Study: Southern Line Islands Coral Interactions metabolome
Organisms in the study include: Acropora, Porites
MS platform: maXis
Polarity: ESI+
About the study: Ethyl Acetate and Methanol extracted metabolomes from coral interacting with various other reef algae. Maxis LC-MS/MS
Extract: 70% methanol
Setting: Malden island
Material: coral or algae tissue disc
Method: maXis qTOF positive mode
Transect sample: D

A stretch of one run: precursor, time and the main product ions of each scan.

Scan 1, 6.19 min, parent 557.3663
strong (>30%): 109.040 109.116 130.068 239.268 301.174 313.312 437.270
medium (5-30%): 131.021 155.030 185.065 195.019 244.198 275.077 532.588

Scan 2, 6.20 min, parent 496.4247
strong (>30%): 236.178 496.427
medium (5-30%): 135.137 144.122 177.105 225.076 237.179 261.261 432.407 439.282 476.404 478.412 479.416 494.406

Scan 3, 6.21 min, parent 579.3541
strong (>30%): 353.310
medium (5-30%): 104.119 110.086 161.123 232.030 235.164 249.039 319.123 351.251 353.358 354.317 401.010 433.262 449.786

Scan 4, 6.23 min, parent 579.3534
strong (>30%): 231.021 353.309 354.316
medium (5-30%): 117.103 192.123 213.014 225.115 226.989 249.034 265.123 332.016 394.856 432.951 437.494

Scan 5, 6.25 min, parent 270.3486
strong (>30%): 92.066 98.999 109.109 113.002 117.956 123.096 129.001 129.064 171.016 171.130 175.008 215.166 221.949 241.184

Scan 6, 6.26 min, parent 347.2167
strong (>30%): 131.014 135.068 156.055 159.018 191.048 194.145 200.057 251.178 259.212 266.169 282.963 293.088 311.098 345.349

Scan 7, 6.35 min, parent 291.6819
strong (>30%): 107.102 138.111 162.006 184.091 189.187 191.043 197.037 210.996 223.080 242.965 251.948 252.172 275.021 283.101

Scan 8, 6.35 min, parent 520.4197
strong (>30%): 101.959 109.042 123.059 144.128 154.898 179.103 184.095 236.178 236.212 396.899 431.331 432.351 514.368 518.419

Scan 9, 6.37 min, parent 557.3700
strong (>30%): 184.099 193.020 237.262 239.266 240.271 289.187 313.313 314.315
medium (5-30%): 109.115 165.071 257.296 258.281 403.285 518.444

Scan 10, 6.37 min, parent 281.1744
strong (>30%): 102.941 119.970 125.073 136.946 138.990 142.967 149.040 149.105 156.050 157.961 161.113 182.964 186.993 199.009

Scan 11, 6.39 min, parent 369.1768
strong (>30%): 165.034 279.150 369.173
medium (5-30%): 101.072 139.102 156.053 158.985 187.142 191.051 220.061 229.087 253.267 273.139 324.181

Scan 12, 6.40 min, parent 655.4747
strong (>30%): 163.081 239.265 313.310
medium (5-30%): 108.101 117.120 211.035 289.190 314.317 407.232 408.060 441.228 484.546 497.273 597.325

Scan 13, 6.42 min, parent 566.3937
strong (>30%): 104.120 184.093 477.224 507.315 563.391 564.399
medium (5-30%): 142.962 146.999 286.342 383.299 410.855 508.310 509.320 564.444

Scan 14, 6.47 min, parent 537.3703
strong (>30%): 267.242 537.372
medium (5-30%): 117.086 119.097 135.131 147.133 150.164 183.107 187.176 245.254 269.260 283.228 285.255 327.181

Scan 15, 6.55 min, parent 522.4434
strong (>30%): 236.176 522.444
medium (5-30%): 98.999 107.983 140.177 184.091 237.186 296.049 404.417 418.352 433.347 434.353 504.425 520.435

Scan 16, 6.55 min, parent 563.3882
strong (>30%): 561.366 561.398 563.392
medium (5-30%): 61.092 104.120 132.119 181.152 284.892 295.200 301.183 347.249 366.225 419.857 520.408

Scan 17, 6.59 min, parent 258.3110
strong (>30%): 45.980 118.978 123.095 154.965 156.080 171.124 172.163 184.132 185.146 198.947 202.948 236.977 256.239
medium (5-30%): 150.965

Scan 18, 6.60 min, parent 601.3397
strong (>30%): 299.239 601.335
medium (5-30%): 92.068 128.964 189.179 275.085 307.057 333.213 356.941 360.333 392.362 401.253 404.934 515.055

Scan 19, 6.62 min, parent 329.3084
strong (>30%): 91.062 97.112 107.104 109.111 135.133 184.094 187.175 223.104 240.292 248.187 254.091 278.269 283.074 296.369

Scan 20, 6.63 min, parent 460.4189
strong (>30%): 236.178
medium (5-30%): 195.019 248.158 249.075 309.223 315.072 332.850 339.731 343.302 363.241 404.281 442.410 458.437 460.421

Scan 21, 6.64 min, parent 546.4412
strong (>30%): 184.096 236.179
medium (5-30%): 104.121 123.099 135.128 165.076 214.195 235.176 237.183 258.137 441.342 457.354 458.358 485.325

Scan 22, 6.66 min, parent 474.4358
strong (>30%): 236.179
medium (5-30%): 105.082 113.015 121.117 144.120 169.045 237.182 269.262 313.243 361.308 391.233 394.383 409.243 474.439

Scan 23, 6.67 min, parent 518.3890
strong (>30%): 236.178 459.307
medium (5-30%): 104.120 144.119 184.097 202.155 237.173 290.177 320.002 417.355 433.344 434.354 504.433 516.357

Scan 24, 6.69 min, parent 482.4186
strong (>30%): 104.119 125.013 175.142 184.096 221.140 298.970 311.296 395.324 397.254
medium (5-30%): 105.116 145.121 181.101 379.992 477.100

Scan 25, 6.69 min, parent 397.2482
strong (>30%): 91.064 105.084 107.099 119.097 125.001 140.163 156.053 157.124 245.111 328.139 337.134 339.191 361.906 362.876

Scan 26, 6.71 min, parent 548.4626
strong (>30%): 184.094 546.446 548.459
medium (5-30%): 155.062 218.946 236.177 237.180 441.358 445.347 458.346 460.952 521.330 528.431 530.457

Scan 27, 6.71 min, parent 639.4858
strong (>30%): 639.483
medium (5-30%): 130.975 164.943 273.192 288.948 321.288 341.207 388.380 397.300 502.752 513.312 595.316 613.346 637.482

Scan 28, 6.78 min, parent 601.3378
strong (>30%): 601.334
medium (5-30%): 147.140 169.109 195.167 203.169 263.159 265.275 309.013 328.236 331.258 443.250 492.813 577.020 599.328

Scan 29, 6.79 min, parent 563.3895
strong (>30%): 563.387
medium (5-30%): 76.011 109.117 228.133 244.105 252.179 283.134 323.304 345.019 370.120 376.106 383.449 473.125 484.712

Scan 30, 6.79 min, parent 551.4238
strong (>30%): 551.425
medium (5-30%): 109.117 115.087 123.057 175.132 236.178 323.375 337.138 349.094 410.331 431.110 490.051 548.464 549.463

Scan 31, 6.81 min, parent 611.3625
strong (>30%): 611.365
medium (5-30%): 211.124 243.033 313.325 317.241 336.145 406.899 465.759 469.362 537.298 538.326 567.365 602.224 609.421

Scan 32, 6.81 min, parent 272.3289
strong (>30%): 105.080 109.084 136.941 139.029 159.053 168.986 171.128 172.973 175.000 190.966 191.007 198.150 243.087 270.254

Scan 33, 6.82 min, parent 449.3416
strong (>30%): 169.047 321.210 449.345
medium (5-30%): 136.062 149.119 180.103 237.005 280.724 383.209 383.254 406.228 416.836 426.851 447.352

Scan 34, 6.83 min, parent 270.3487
strong (>30%): 64.003 121.017 126.931 138.994 158.978 163.110 165.035 171.125 186.952 193.136 204.929 211.089 254.225 260.139

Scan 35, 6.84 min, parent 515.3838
strong (>30%): 515.383
medium (5-30%): 114.077 151.168 249.141 258.303 286.345 306.241 350.148 356.888 360.325 395.227 434.248 483.244 484.247

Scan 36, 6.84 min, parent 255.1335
strong (>30%): 82.103 97.116 107.099 121.113 125.110 140.033 147.080 168.980 186.991 205.000 219.969 231.094 243.015 253.125

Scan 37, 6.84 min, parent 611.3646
strong (>30%): 123.097 270.340 275.140 278.212 299.990 353.190 360.220 377.354 385.264 432.496 486.291 567.363 609.126 611.360

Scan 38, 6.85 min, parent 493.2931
strong (>30%): 134.999 209.045 313.306 409.342 493.293
medium (5-30%): 91.068 104.115 115.074 131.101 359.297 399.296 419.226 463.273 475.289

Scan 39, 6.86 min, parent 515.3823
strong (>30%): 515.384
medium (5-30%): 137.170 140.160 141.108 156.981 165.107 231.001 279.179 317.209 337.321 370.216 419.958 481.400 485.258

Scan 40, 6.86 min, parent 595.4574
strong (>30%): 595.455
medium (5-30%): 150.186 187.140 237.147 270.340 289.185 293.162 330.252 380.268 409.392 475.045 481.309 491.886 533.383

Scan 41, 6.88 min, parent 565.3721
strong (>30%): 339.330
medium (5-30%): 108.097 186.120 211.121 216.109 239.155 255.155 263.150 291.159 375.346 449.250 563.405 563.417 563.452

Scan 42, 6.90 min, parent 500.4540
strong (>30%): 236.177 237.181 482.441 500.457
medium (5-30%): 144.118 165.110 191.111 238.187 255.171 257.137 291.260 303.139 483.444 484.467

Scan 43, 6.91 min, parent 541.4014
strong (>30%): 541.399
medium (5-30%): 116.050 133.100 145.066 191.032 205.106 229.029 258.146 273.074 426.498 452.047 454.272 467.268 523.436

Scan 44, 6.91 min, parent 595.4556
strong (>30%): 595.458
medium (5-30%): 113.114 157.044 164.100 169.084 195.167 221.185 275.074 309.244 310.243 314.242 363.191 444.151 591.497

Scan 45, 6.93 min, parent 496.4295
strong (>30%): 104.119 134.999 236.178 314.312 409.344 410.346 482.447
medium (5-30%): 215.155 261.259 339.322 381.040 437.344 477.286 496.435

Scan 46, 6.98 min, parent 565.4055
strong (>30%): 563.447 565.408
medium (5-30%): 106.062 127.100 150.091 151.053 261.174 269.333 290.198 308.283 351.143 409.348 411.335 550.005

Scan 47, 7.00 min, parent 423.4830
strong (>30%): 140.160
medium (5-30%): 107.097 128.066 142.166 158.133 173.154 214.032 225.139 229.135 278.903 287.009 332.669 388.317 415.277

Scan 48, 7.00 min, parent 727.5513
strong (>30%): 118.107 123.095 167.133 169.139 276.863 283.127 301.174 323.236 341.229 347.237 418.446 449.313 465.871 727.548

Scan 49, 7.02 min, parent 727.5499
strong (>30%): 419.235 727.552
medium (5-30%): 294.981 320.230 335.175 335.244 363.195 379.201 381.207 420.249 530.743 544.928 557.494 693.545

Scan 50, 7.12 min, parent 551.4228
strong (>30%): 551.424
medium (5-30%): 236.178 532.467
weak (<5%): 109.116 126.974 161.113 162.134 173.096 215.128 265.094 301.177 380.209 410.335 515.131

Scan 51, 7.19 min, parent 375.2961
strong (>30%): 375.294
medium (5-30%): 119.100 121.118 131.100 145.117 162.963 171.052 205.177 216.064 296.244 299.945 332.237 333.202 373.261

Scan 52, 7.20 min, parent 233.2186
strong (>30%): 135.068 143.992 145.121 146.092 161.080 180.044 199.003 199.945 202.166 217.188 218.199
medium (5-30%): 134.121 147.143 159.133

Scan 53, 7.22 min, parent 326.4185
strong (>30%): 95.099 119.098 120.103 121.076 122.118 123.130 137.107 171.138 179.127 184.118 201.106 265.924 287.353 287.947

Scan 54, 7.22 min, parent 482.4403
strong (>30%): 121.079 395.361 482.442
medium (5-30%): 88.054 98.997 149.044 169.046 179.164 239.127 324.658 340.119 348.110 378.844 397.232

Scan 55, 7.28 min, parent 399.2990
strong (>30%): 114.110 130.063 131.084 133.080 139.130 193.111 225.232 244.930 247.225 254.098 255.149 359.227 367.891 369.179

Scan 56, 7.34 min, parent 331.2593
strong (>30%): 131.050 134.957 137.121 153.085 161.113 175.174 216.966 227.132 258.022 287.961 291.114 291.205 293.169 308.195

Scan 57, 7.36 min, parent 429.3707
strong (>30%): 429.373
medium (5-30%): 153.110 155.094 158.983 186.856 228.123 273.208 275.159 319.055 347.208 383.321 386.315 387.314 427.316

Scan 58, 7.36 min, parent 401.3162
strong (>30%): 107.099 128.082 155.035 157.101 159.138 191.051 212.126 215.052 215.210 225.183 241.175 279.083 311.334 399.358

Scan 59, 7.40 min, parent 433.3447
strong (>30%): 266.194 431.326 433.346
medium (5-30%): 181.106 191.048 211.092 235.154 241.119 319.197 321.282 346.133 374.965 394.247 407.368

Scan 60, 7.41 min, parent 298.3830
strong (>30%): 109.111 118.929 133.100 136.067 136.134 146.986 155.166 187.022 204.958 217.062 225.154 231.119 285.282 296.282
